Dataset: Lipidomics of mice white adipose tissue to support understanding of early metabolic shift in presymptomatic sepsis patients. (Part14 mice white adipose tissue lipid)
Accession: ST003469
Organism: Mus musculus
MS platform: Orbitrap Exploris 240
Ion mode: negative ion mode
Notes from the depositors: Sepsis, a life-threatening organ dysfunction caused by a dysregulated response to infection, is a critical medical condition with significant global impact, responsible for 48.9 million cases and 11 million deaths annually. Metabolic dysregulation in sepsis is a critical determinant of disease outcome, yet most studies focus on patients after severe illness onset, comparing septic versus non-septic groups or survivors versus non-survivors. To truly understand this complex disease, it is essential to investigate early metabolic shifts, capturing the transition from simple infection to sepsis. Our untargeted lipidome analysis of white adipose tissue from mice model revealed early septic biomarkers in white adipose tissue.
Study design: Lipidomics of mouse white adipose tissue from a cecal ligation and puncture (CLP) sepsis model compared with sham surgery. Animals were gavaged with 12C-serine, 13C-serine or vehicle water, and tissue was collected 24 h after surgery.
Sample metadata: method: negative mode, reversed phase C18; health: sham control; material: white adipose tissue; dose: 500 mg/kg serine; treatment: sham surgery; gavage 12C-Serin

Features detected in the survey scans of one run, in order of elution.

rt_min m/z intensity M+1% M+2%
0.53 263.889 1.2e5 - -
0.53 305.936 1.0e5 - -
0.54 221.842 7.4e5 - -
0.54 339.916 1.8e5 - -
0.54 341.913 1.4e5 - -
0.54 275.824 1.3e5 - -
0.54 273.827 1.2e5 - -
0.54 492.109 1.0e5 - -
0.54 297.869 9.9e4 - -
0.54 494.106 9.9e4 - -
0.54 299.866 9.8e4 - -
0.55 209.834 5.6e5 - -
0.55 257.819 5.3e5 - -
0.55 255.822 5.1e5 - -
0.55 278.828 3.4e5 - -
0.55 216.822 2.9e5 - -
0.55 280.825 2.3e5 - -
0.55 219.892 2.1e5 - -
0.55 221.889 1.8e5 - -
0.55 259.816 1.7e5 - -
0.55 362.922 1.6e5 - -
0.56 230.843 7.5e5 - -
0.56 206.855 5.8e5 - -
0.56 244.895 5.5e5 - -
0.56 265.904 5.1e5 - -
0.56 208.851 2.4e5 - -
0.56 242.852 1.9e5 - -
0.56 251.852 1.8e5 - -
0.56 232.840 1.3e5 - -
0.56 244.849 9.3e4 - -
0.56 246.892 9.0e4 - -
0.57 252.927 1.6e5 - -
0.57 238.875 1.1e5 - -
0.57 214.849 9.8e4 - -
0.58 378.918 1.2e5 - -
0.58 219.863 8.7e4 - -
0.59 240.960 9.6e4 - -
0.60 435.958 1.4e5 - -
0.60 253.773 8.8e4 - -
0.62 221.025 6.4e5 - -
0.62 493.242 4.3e5 28 -
0.62 217.866 4.0e5 - -
0.62 225.897 4.0e5 - -
0.62 229.874 3.5e5 - -
0.62 239.949 3.3e5 - -
0.62 204.974 2.4e5 - -
0.62 252.997 1.7e5 - -
0.62 346.018 1.6e5 - -
0.62 239.903 1.5e5 - -
0.62 227.895 1.4e5 - -
0.62 254.957 1.4e5 - -
0.62 231.871 1.3e5 - -
0.62 512.167 1.3e5 - -
0.62 271.921 1.1e5 - -
0.62 638.834 1.0e5 - -
0.62 241.946 8.9e4 - -
0.63 301.914 5.9e5 15 49
0.63 300.999 2.9e5 - -
0.63 311.943 2.5e5 - -
0.63 570.846 1.8e5 - -
0.63 502.137 1.8e5 - -
0.63 347.919 1.7e5 - -
0.63 277.016 1.7e5 - -
0.63 343.046 9.1e4 - -
0.63 357.948 8.9e4 - -
0.64 241.039 6.4e5 - -
0.64 291.885 5.9e5 17 72
0.64 282.989 4.9e5 - -
0.64 337.890 2.7e5 - -
0.64 327.862 1.9e5 - -
0.64 226.007 1.6e5 - -
0.64 227.004 1.3e5 - -
0.64 387.000 1.1e5 - -
0.64 230.957 1.1e5 - -
0.64 497.954 1.1e5 - -
0.64 355.009 1.0e5 - -
0.64 352.933 9.4e4 - -
0.64 296.987 9.4e4 - -
0.64 337.961 8.8e4 - -
0.65 535.996 7.3e5 44 24
0.65 342.992 2.9e5 32 -
0.65 299.027 2.5e5 - -
0.65 357.966 2.0e5 - -
0.65 521.981 1.4e5 - -
0.65 361.917 1.3e5 - -
0.65 315.911 1.2e5 - -
0.65 507.983 1.2e5 - -
0.65 242.176 1.1e5 - -
0.65 479.030 1.0e5 - -
0.65 383.964 1.0e5 - -
0.65 242.039 9.5e4 - -
0.66 329.233 3.4e5 17 -
0.66 384.000 2.8e5 - -
0.66 283.006 2.6e5 - -
0.66 282.010 2.6e5 - -
0.66 228.960 2.4e5 - -
0.66 319.080 2.0e5 - -
0.66 459.999 1.9e5 44 -
0.66 373.936 1.4e5 - -
0.66 327.932 1.2e5 - -
0.66 327.976 1.1e5 - -
0.66 359.945 9.6e4 - -
0.66 254.937 9.3e4 - -
0.67 365.903 7.1e5 23 69
0.67 301.931 3.3e5 - -
0.67 610.015 1.5e5 43 31
0.67 349.916 1.3e5 - -
0.67 369.897 1.3e5 - -
0.67 265.974 1.2e5 - -
0.67 489.829 1.1e5 - -
0.68 255.945 9.5e4 - -
0.69 327.015 8.9e4 - -
0.70 289.906 3.0e5 15 69
0.71 439.922 4.7e5 23 68
0.71 232.764 2.9e5 - -
0.71 230.766 1.7e5 - -
0.71 443.917 9.9e4 - -
0.72 684.034 3.5e5 48 -
0.72 401.951 2.2e5 - -
0.72 426.952 1.4e5 - -
0.72 447.954 1.1e5 - -
0.72 461.019 1.0e5 - -
0.72 481.962 1.0e5 - -
0.73 299.043 6.6e5 - -
0.73 323.969 4.3e5 - -
0.73 434.872 3.2e5 - -
0.73 325.967 2.5e5 - -
0.73 304.958 2.4e5 - -
0.73 267.002 1.9e5 - -
0.73 305.917 1.8e5 - -
0.73 317.037 1.4e5 - -
0.73 210.884 1.4e5 - -
0.73 212.882 1.2e5 - -
0.74 374.244 7.3e5 - -
0.74 420.250 6.6e5 - -
0.74 209.154 5.2e5 - -
0.74 315.058 4.3e5 - -
0.74 253.145 3.3e5 - -
0.74 351.034 2.7e5 - -
0.74 339.992 2.6e5 - -
0.74 398.035 2.4e5 - -
0.74 373.045 2.1e5 - -
0.74 269.131 1.7e5 - -
0.74 508.876 1.5e5 - -
0.74 387.959 1.4e5 - -
0.74 548.091 1.3e5 - -
0.76 405.011 6.3e5 26 -
0.76 338.984 6.0e5 - -
0.76 240.059 5.7e5 - -
0.76 226.007 4.6e5 - -
0.76 241.056 4.3e5 - -
0.76 329.030 4.1e5 - -
0.76 578.032 3.9e5 - -
0.76 339.056 3.3e5 - -
0.76 421.226 3.0e5 - -
0.76 670.252 2.5e5 - -
0.76 248.900 1.8e5 - -
0.76 310.870 1.7e5 - -
0.76 277.184 1.6e5 - -
0.76 378.857 1.3e5 - -
0.77 451.969 6.4e5 43 -
0.77 459.980 5.0e5 - -
0.77 203.074 4.0e5 - -
0.77 476.011 3.3e5 - -
0.77 227.493 2.6e5 - -
0.77 518.058 2.4e5 - -
0.77 427.989 2.1e5 - -
0.77 390.943 2.0e5 - -
0.77 660.222 1.6e5 - -
0.77 388.005 1.5e5 - -
0.77 231.932 1.1e5 - -
0.78 328.955 7.8e5 - -
0.78 377.946 7.3e5 27 -
0.78 449.951 5.1e5 33 56
0.78 400.972 3.9e5 - -
0.78 201.071 2.1e5 - -
0.78 329.964 1.8e5 - -
0.78 456.991 1.1e5 - -
0.79 399.035 6.1e5 23 -
0.79 327.034 5.9e5 - -
0.79 386.931 3.8e5 - -
0.79 441.940 3.1e5 - -
0.79 371.041 3.0e5 - -
0.79 465.982 2.1e5 - -
0.79 423.016 2.0e5 - -
0.79 369.081 1.7e5 - -
0.79 632.817 1.3e5 - -
0.79 456.862 1.3e5 - -
0.80 396.959 7.3e5 21 -
0.80 297.153 4.2e5 - -
0.80 330.953 3.8e5 - -
0.80 361.929 3.3e5 - -
0.81 682.055 2.1e5 - -
0.81 234.761 2.1e5 - -
0.81 489.991 1.1e5 - -
0.82 461.909 2.5e5 - -
0.82 572.011 2.2e5 - -
0.82 683.055 1.9e5 59 -
0.82 434.933 1.1e5 - -
0.82 511.988 9.6e4 - -
